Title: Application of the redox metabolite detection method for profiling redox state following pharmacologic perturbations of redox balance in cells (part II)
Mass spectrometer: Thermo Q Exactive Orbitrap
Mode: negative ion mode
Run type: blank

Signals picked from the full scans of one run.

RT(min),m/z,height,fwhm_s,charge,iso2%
9.48,296.908,2.0e4,11,-,-
9.48,393.852,1.9e4,13,-,-
9.48,416.900,1.9e4,13,-,-
9.48,460.330,1.8e4,7,-,-
9.48,179.035,1.8e4,11,-,-
9.48,452.810,1.7e4,13,-,-
9.52,116.035,3.5e4,15,-,-
9.52,195.051,3.1e4,35,-,-
9.52,175.061,2.8e4,9,-,-
9.52,168.030,2.3e4,11,-,-
9.52,163.077,2.3e4,11,-,-
9.52,126.093,2.3e4,11,-,-
9.52,203.056,2.2e4,17,-,-
9.52,298.047,2.1e4,17,-,-
9.52,234.933,2.0e4,7,-,-
9.52,434.857,1.9e4,9,-,-
9.52,116.072,1.9e4,9,-,-
9.52,304.892,1.8e4,12,-,-
9.55,103.040,3.9e4,111,-,-
9.55,139.077,3.3e4,33,-,-
9.55,295.907,3.1e4,6,-,-
9.55,606.780,2.8e4,9,-,-
9.55,366.941,2.7e4,9,-,-
9.55,101.981,2.6e4,20,-,-
9.55,165.092,2.5e4,17,-,-
9.55,242.104,2.3e4,9,-,-
9.55,282.897,2.3e4,15,-,-
9.55,299.044,2.0e4,9,-,-
9.55,182.956,2.0e4,9,-,-
9.55,170.083,1.8e4,11,-,-
9.59,131.071,3.6e4,20,-,-
9.59,239.871,3.6e4,10,-,-
9.59,99.009,3.5e4,20,-,-
9.59,236.871,3.4e4,16,-,-
9.59,145.087,3.0e4,39,-,-
9.59,130.051,2.9e4,11,-,-
9.59,417.857,2.5e4,9,-,-
9.59,72.993,2.5e4,41,-,-
9.59,163.025,2.5e4,13,-,-
9.59,85.004,2.3e4,9,-,-
9.59,312.887,2.0e4,11,-,-
9.59,86.025,1.8e4,9,-,-
9.63,249.997,3.4e4,10,-,-
9.63,111.009,3.3e4,105,-,-
9.63,105.056,3.2e4,22,-,-
9.63,333.880,2.7e4,13,-,-
9.63,262.153,2.6e4,9,-,-
9.63,178.055,2.4e4,9,-,-
9.63,368.884,2.3e4,7,-,-
9.63,125.024,2.2e4,24,-,-
9.63,331.894,2.0e4,7,-,-
9.63,243.160,2.0e4,7,-,-
9.63,221.182,1.9e4,20,-,-
9.63,322.899,1.9e4,11,-,-
9.63,240.144,1.8e4,9,-,-
9.66,242.873,3.6e4,15,-,-
9.66,256.927,2.7e4,15,-,-
9.66,389.872,2.3e4,4,-,-
9.66,174.955,2.3e4,11,-,-
9.66,328.926,2.2e4,11,-,-
9.66,211.171,2.1e4,13,-,-
9.66,364.859,2.0e4,13,-,-
9.66,322.888,1.9e4,7,-,-
9.66,233.191,1.8e4,9,-,-
9.68,250.948,2.4e4,9,-,-
9.70,466.989,3.4e4,9,-,-
9.70,296.908,2.9e4,12,3,-
9.70,428.851,2.1e4,7,-,-
9.70,227.165,1.9e4,15,-,-
9.70,262.145,1.8e4,7,-,-
9.73,207.103,3.2e4,50,-,-
9.73,410.825,2.7e4,9,-,-
9.73,189.041,2.7e4,11,-,-
9.73,182.956,2.7e4,17,-,-
9.73,492.872,2.7e4,9,-,-
9.73,562.800,2.2e4,15,-,-
9.73,250.037,2.1e4,16,-,-
9.73,298.157,2.1e4,13,-,-
9.73,122.025,1.9e4,13,-,-
9.73,313.903,1.9e4,9,-,-
9.73,474.849,1.9e4,7,-,-
9.73,283.906,1.8e4,4,-,-
9.73,258.882,1.8e4,4,-,-
9.77,126.092,3.1e4,11,-,-
9.77,254.919,2.9e4,14,-,-
9.77,107.934,2.9e4,28,-,-
9.77,227.916,2.5e4,8,-,-
9.77,430.818,2.2e4,9,-,-
9.77,230.936,2.1e4,4,-,-
9.77,189.077,2.1e4,9,-,-
9.77,313.079,2.0e4,15,-,-
9.77,408.856,2.0e4,23,-,-
9.77,278.177,1.8e4,9,-,-
9.77,299.044,1.7e4,7,-,-
9.77,372.066,1.7e4,11,-,-
9.81,134.973,3.0e4,20,-,-
9.81,242.873,2.8e4,57,-,-
9.81,168.030,2.5e4,13,-,-
9.81,398.931,2.2e4,20,-,-
9.81,409.868,2.0e4,11,-,-
